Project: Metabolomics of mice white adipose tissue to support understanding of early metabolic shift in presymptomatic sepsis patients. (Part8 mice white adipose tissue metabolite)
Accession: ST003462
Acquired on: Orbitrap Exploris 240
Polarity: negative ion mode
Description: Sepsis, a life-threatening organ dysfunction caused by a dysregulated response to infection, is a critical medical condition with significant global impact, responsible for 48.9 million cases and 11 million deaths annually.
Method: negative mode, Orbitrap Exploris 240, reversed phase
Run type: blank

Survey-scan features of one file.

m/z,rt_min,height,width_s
748.723,12.49,3.8e4,5
187.889,12.49,3.8e4,47
141.936,12.49,3.5e4,7
220.945,12.49,3.5e4,6
137.896,12.49,2.9e4,24
219.950,12.50,1.0e5,5
221.954,12.50,3.2e4,9
231.939,12.50,2.9e4,24
124.891,12.51,6.1e4,74
165.844,12.51,5.4e4,55
284.878,12.51,3.7e4,17
246.908,12.51,3.1e4,16
398.886,12.51,2.5e4,8
262.858,12.52,3.3e4,11
123.911,12.52,3.0e4,10
538.801,12.53,4.0e4,16
178.904,12.53,3.6e4,6
130.984,12.53,3.4e4,5
500.784,12.53,2.9e4,5
525.772,12.55,2.8e4,7
790.695,12.55,2.8e4,12
191.946,12.55,2.5e4,3
672.780,12.56,4.5e4,91
418.846,12.56,3.3e4,16
119.033,12.56,3.2e4,7
597.790,12.56,3.0e4,21
660.710,12.56,2.8e4,5
793.691,12.57,4.7e4,57
294.954,12.57,4.2e4,16
355.849,12.57,3.5e4,20
237.959,12.57,3.1e4,7
292.883,12.57,3.0e4,14
451.808,12.58,3.5e4,7
330.899,12.58,3.2e4,26
204.974,12.58,3.2e4,7
101.981,12.58,3.2e4,6
166.921,12.58,2.8e4,8
211.911,12.58,2.6e4,5
188.888,12.59,4.5e4,64
860.678,12.59,4.3e4,23
